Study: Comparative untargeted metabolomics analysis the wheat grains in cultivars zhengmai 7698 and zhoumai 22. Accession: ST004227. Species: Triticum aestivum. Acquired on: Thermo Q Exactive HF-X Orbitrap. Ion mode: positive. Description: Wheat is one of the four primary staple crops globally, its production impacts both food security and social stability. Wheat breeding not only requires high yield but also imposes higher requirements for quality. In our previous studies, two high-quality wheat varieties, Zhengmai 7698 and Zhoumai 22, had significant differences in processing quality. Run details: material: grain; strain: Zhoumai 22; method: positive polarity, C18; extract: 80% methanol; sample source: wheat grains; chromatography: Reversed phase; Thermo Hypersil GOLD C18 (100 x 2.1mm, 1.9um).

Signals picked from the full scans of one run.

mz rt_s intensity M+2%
281.2481 566 7.2e6 -
347.1963 566 3.8e6 -
457.2323 566 2.7e7 -
615.4972 566 6.3e6 -
501.1956 566 6.2e6 -
500.1906 566 5.1e6 -
251.2365 566 4.2e6 -
517.3685 566 3.9e6 -
302.2836 566 1.5e7 -
479.2144 566 1.4e7 -
432.2033 566 1.3e7 -
303.2318 566 1.2e7 -
302.1598 566 5.7e6 -
303.2116 566 3.8e6 -
288.9213 567 1.1e7 -
585.4123 567 1.3e7 -
476.3750 567 8.8e6 -
267.1563 567 4.8e6 -
336.7466 568 2.0e7 -
718.4926 568 6.0e6 -
633.4696 568 5.4e6 -
513.8853 569 1.3e7 -
461.2181 569 1.2e7 -
499.1283 569 1.2e7 27
142.1225 569 9.5e6 -
497.2875 569 7.0e6 -
507.2243 569 7.0e6 -
529.2061 569 6.6e6 -
350.3031 569 5.5e6 -
367.2839 569 1.9e7 -
317.2061 569 1.8e7 -
587.9000 569 1.6e7 -
423.2585 569 1.4e7 -
793.5071 569 7.3e6 -
1013.6004 569 6.4e6 -
349.2828 569 6.0e6 -
443.3508 569 4.9e6 -
295.2243 569 4.9e6 -
804.4625 569 4.4e6 -
587.5484 569 4.4e6 -
504.3060 569 4.1e6 -
527.1579 569 3.9e6 -
551.3956 570 2.6e7 -
739.5071 570 2.5e7 -
279.2319 570 1.9e7 -
671.4553 570 1.8e7 -
393.2408 570 1.5e7 -
393.2290 570 8.3e6 -
376.8106 570 7.0e6 -
265.2521 570 6.7e6 -
521.1406 570 4.4e6 -
366.2684 570 3.9e6 -
554.8767 570 3.9e6 -
739.4445 570 3.8e6 -
677.4724 570 2.7e7 9
301.2137 570 2.6e7 -
351.2205 570 2.4e7 -
319.1944 570 2.0e7 -
391.1832 570 2.0e7 -
623.4019 570 7.7e6 -
691.3886 570 5.3e6 -
731.5415 570 4.2e6 -
667.4238 570 3.9e6 -
459.1705 571 2.0e7 -
474.3782 571 1.7e7 -
744.5531 571 1.5e7 -
496.3599 571 1.2e7 -
378.2455 571 1.1e7 -
378.3328 571 8.9e6 -
399.2483 571 8.3e6 -
349.2053 571 6.6e6 -
424.2611 571 5.5e6 -
273.1796 571 4.3e6 -
369.3000 571 4.3e6 -
781.5544 571 1.2e7 -
655.4908 571 1.1e7 -
465.3329 571 8.7e6 -
1104.7572 571 8.5e6 -
377.3349 571 5.9e6 -
409.1613 571 4.9e6 -
364.2810 571 4.5e6 -
469.3280 571 4.5e6 -
687.4796 571 4.0e6 -
621.4398 571 4.0e6 -
375.3206 571 4.0e6 -
809.5765 572 7.6e6 -
377.3403 572 5.8e6 -
767.5389 572 4.9e6 -
377.3565 572 4.8e6 -
768.5499 572 4.3e6 -
437.1927 572 4.2e6 -
331.2146 572 4.1e6 -
385.1649 572 3.8e6 -
782.6361 572 5.7e6 -
917.7198 572 4.9e6 -
133.0024 572 4.0e6 -
322.2713 573 3.0e7 -
760.4860 573 1.3e7 -
300.2896 573 1.1e7 -
782.6528 573 7.6e6 -
804.6388 573 5.1e6 -
502.2900 574 2.9e7 -
480.3080 574 2.0e7 -
405.3341 574 9.1e6 -
524.2721 574 8.5e6 -
820.5243 574 6.7e6 -
778.5348 574 5.3e6 -
597.4121 574 4.5e6 -
766.5348 574 1.1e7 -
181.0383 574 7.5e6 -
349.2722 574 5.0e6 -
339.2894 574 4.7e6 -
111.0207 574 4.4e6 -
529.2507 575 1.2e7 -
444.7851 575 7.5e6 -
227.1253 575 5.6e6 -
485.2633 575 4.9e6 -
167.0227 575 4.4e6 -
507.2690 575 1.4e7 -
966.6098 575 1.4e7 -
599.5029 575 1.3e7 -
612.3243 575 6.9e6 -
107.0666 575 5.9e6 -
419.3129 575 5.9e6 -
215.1254 575 4.5e6 -
865.5293 575 4.3e6 -
818.5279 575 4.0e6 -
618.5167 576 1.8e7 -
1299.8835 576 1.7e7 73
283.6600 576 9.4e6 -
421.3283 576 6.3e6 -
1053.2234 576 3.8e6 -
654.2960 577 2.3e7 -
534.2955 577 1.8e7 -
276.6519 577 1.7e7 -
602.2734 577 1.6e7 -
722.2837 577 1.5e7 -
661.4354 577 1.0e7 -
437.2045 577 9.1e6 -
1458.9323 577 6.5e6 -
909.1016 577 6.2e6 -
737.9527 577 4.6e6 -
519.2786 577 4.4e6 -
104.1073 577 2.6e7 -
526.3040 577 1.5e7 -
1081.6414 577 1.5e7 22
765.9873 577 9.3e6 -
403.2820 577 8.0e6 -
716.2665 577 6.2e6 -
658.4276 577 6.1e6 -
1149.6266 577 5.7e6 -
958.6450 577 5.4e6 -
799.9809 577 5.4e6 -
1017.6864 577 4.5e6 -
601.2623 577 4.5e6 -
401.2658 578 2.2e7 -
557.5011 578 8.0e6 -
790.2706 578 7.2e6 -
600.5064 578 6.2e6 -
507.3238 578 5.5e6 -
1253.8997 578 3.9e6 -
478.3291 578 2.4e7 -
402.2975 578 2.0e7 -
518.2750 578 1.3e7 -
365.2660 578 7.6e6 -
518.8222 578 7.5e6 -
380.3155 578 6.4e6 -
1256.9204 578 5.9e6 -
564.3143 578 4.3e6 -
522.9026 579 1.5e7 -
255.1723 579 5.3e6 -
858.2581 579 4.0e6 -
141.9859 579 4.0e6 -
279.2417 579 2.2e7 -
288.2892 579 9.8e6 -
300.9637 579 6.9e6 -
1282.9275 579 5.4e6 -
297.2901 579 4.7e6 -
538.3898 579 4.4e6 -
579.4934 579 3.9e6 -
402.8649 580 1.9e7 -
530.4930 580 1.5e7 -
221.5787 580 1.3e7 -
275.2373 580 1.2e7 -
496.3047 580 1.1e7 -
358.2260 580 7.6e6 -
1255.9155 580 6.8e6 -
262.2715 580 4.2e6 -
595.4715 580 2.8e7 -
346.2328 580 2.3e7 -
256.0084 580 1.2e7 -
408.2030 580 1.1e7 -
254.2481 580 6.2e6 -
619.5202 580 4.5e6 -
257.2537 580 2.2e7 -
221.5751 580 1.2e7 -
774.5638 580 9.5e6 -
388.2904 580 7.9e6 -
326.2362 580 5.9e6 -
356.2644 580 5.9e6 -
319.2719 580 5.1e6 -
107.1781 580 3.9e6 -
376.3180 581 9.5e6 -
294.2196 581 7.9e6 -
440.3753 581 5.3e6 -
387.2858 581 4.6e6 -
432.7851 581 9.2e6 -
633.4541 581 4.1e6 -
608.5220 582 1.6e7 -
279.2317 582 1.4e7 -
427.3028 582 1.2e7 -
256.2204 582 6.7e6 -
495.3075 582 4.5e6 -
782.4836 582 3.9e6 -
323.1956 582 2.3e7 -
775.5670 582 4.7e6 -
227.1154 582 4.2e6 -
301.2140 583 7.6e6 -
362.3388 583 4.6e6 -
782.6525 583 4.4e6 -
107.0643 584 9.5e6 -
490.7883 584 7.1e6 -
107.1758 584 4.9e6 -
299.1956 584 2.3e7 -
457.3496 584 1.0e7 -
1031.5882 584 4.9e6 -
133.0025 584 4.9e6 -
325.2047 585 1.1e7 -
141.0310 585 8.2e6 -
367.1829 585 7.1e6 -
485.3598 585 5.3e6 -
301.0752 585 5.3e6 -
306.2789 585 4.4e6 -
294.9386 585 4.4e6 -
158.9640 585 1.4e7 -
288.9216 585 1.3e7 -
163.0130 585 9.7e6 -
393.2971 585 9.4e6 -
796.5461 585 7.5e6 -
342.1156 585 6.9e6 -
183.0629 585 6.0e6 -
311.2187 585 5.8e6 -
424.8964 585 4.8e6 -
940.5261 585 4.5e6 -
767.5387 585 4.3e6 -
463.3179 585 4.3e6 -
793.4963 585 3.9e6 -
325.2711 585 3.8e6 -
808.5748 586 2.1e7 -
874.5517 586 1.7e7 19
410.7615 586 1.4e7 -
490.2866 586 1.2e7 -
133.0345 586 1.2e7 -
413.3235 586 1.1e7 -
430.9136 586 8.6e6 -
259.2453 586 7.7e6 -
220.9347 586 7.4e6 -
435.1704 586 6.4e6 -
589.4279 586 5.1e6 -
933.7152 586 4.9e6 -
397.2922 586 4.7e6 -
165.0608 586 3.8e6 -
747.4909 586 3.8e6 -
326.3051 586 2.3e7 -
591.4955 586 2.0e7 11
501.3758 586 8.5e6 -
851.5491 586 6.4e6 -
917.7197 586 5.9e6 -
479.3129 586 5.4e6 -
791.4802 586 5.3e6 -
647.5577 586 5.2e6 -
300.1990 586 4.2e6 -
595.2850 587 2.4e7 -
617.2672 587 2.0e7 -
643.5266 587 8.0e6 -
369.2973 587 7.9e6 -
413.2659 587 7.8e6 -
362.9259 587 7.0e6 -
868.5311 587 6.5e6 -
545.4022 587 5.8e6 -
256.0790 587 4.7e6 -
770.5019 587 3.9e6 -
805.0532 587 3.8e6 -
351.2296 588 1.7e7 -
469.3651 588 1.5e7 -
445.2712 588 7.3e6 -
432.7854 588 3.9e6 -
373.2112 588 9.6e6 -
399.2593 588 8.3e6 -
375.2480 588 6.7e6 -
489.2409 588 5.5e6 -
429.3725 588 4.0e6 -
846.5486 588 4.0e6 -
359.2464 588 3.9e6 -
325.7552 589 1.8e7 -
350.2564 589 1.5e7 -
239.2369 589 1.2e7 -
612.3249 589 1.1e7 -
437.2184 589 7.6e6 -
490.8935 589 1.9e7 -
696.5084 589 1.6e7 -
348.3109 589 5.9e6 -
631.5284 590 1.3e7 -
327.2205 590 9.7e6 -
421.3074 590 6.5e6 -
607.0262 590 2.4e7 -
1305.9288 590 2.0e7 -
683.5430 590 1.8e7 -
123.1169 590 1.6e7 -
485.2637 590 1.4e7 -
399.3254 590 1.3e7 -
271.2630 590 8.6e6 -
521.3436 590 6.8e6 -
1043.7028 591 2.1e7 -
300.9621 591 8.7e6 -
369.2400 591 7.8e6 -
538.5382 591 5.9e6 -
520.3398 591 1.0e7 -
504.3447 591 1.0e7 -
320.2350 591 2.3e7 -
153.1274 591 2.0e7 -
1304.9209 591 2.0e7 -
195.1745 591 1.9e7 -
648.5061 591 1.3e7 -
1017.6870 591 9.3e6 -
140.8875 591 7.7e6 -
394.3314 591 6.9e6 -
563.3033 591 6.3e6 -
191.1794 591 3.0e7 -
111.0807 591 2.1e7 -
416.3132 591 1.9e7 -
794.6117 591 1.6e7 -
1306.9343 591 1.3e7 -
105.0702 591 1.1e7 -
497.3239 591 7.5e6 -
122.1046 591 5.1e6 -
221.5783 592 2.8e7 -
205.1952 592 2.2e7 -
185.1731 592 1.4e7 -
769.4980 592 8.8e6 -
178.1672 592 7.9e6 -
140.8847 592 7.7e6 -
179.1796 592 5.2e6 -
109.1014 592 2.8e7 -
181.1587 592 1.8e7 -
283.2584 592 1.7e7 -
107.0858 592 1.7e7 -
301.7541 592 2.2e7 -
209.1900 592 2.1e7 -
584.0276 592 9.9e6 -
300.9668 592 7.8e6 -
304.5859 592 7.6e6 -
282.5690 592 7.0e6 -
698.5120 592 6.8e6 -
101.1005 592 4.2e6 -
439.2218 593 2.7e7 -
125.0961 593 2.2e7 -
227.2199 593 2.2e7 -
139.1116 593 1.8e7 -
223.2057 593 1.7e7 -
281.0176 593 1.4e7 -
283.5485 593 1.3e7 -
165.1639 593 1.1e7 -
305.6815 593 9.9e6 -
137.1324 593 9.8e6 -
282.0313 593 8.8e6 -
157.1417 593 7.8e6 -
567.5640 593 6.6e6 -
303.9844 593 6.0e6 -
574.5353 593 2.5e7 -
283.2673 593 2.5e7 -
723.1594 593 2.2e7 -
433.2324 593 1.3e7 -
302.8493 593 1.0e7 -
151.1481 593 1.0e7 -
563.7940 593 7.2e6 -
546.3430 593 6.2e6 -
109.0650 593 1.6e7 -
305.1661 593 6.2e6 -
307.2708 594 2.4e7 -
281.9850 594 2.4e7 -
461.2035 594 1.3e7 -
564.6056 594 9.6e6 -
288.2871 594 9.2e6 -
198.2218 594 1.5e7 -
282.5774 594 1.3e7 -
304.5944 594 1.1e7 -
576.0391 594 7.6e6 -
241.2718 594 7.4e6 -
449.2662 594 8.9e6 -
167.1431 595 2.1e7 -
467.3132 595 1.9e7 -
283.1932 595 8.8e6 -
563.4539 595 7.8e6 -
485.2864 595 6.8e6 -
157.1416 595 6.0e6 -
221.5752 595 2.0e7 -
283.2380 595 9.7e6 -
265.2695 595 9.3e6 -
349.2113 595 8.9e6 -
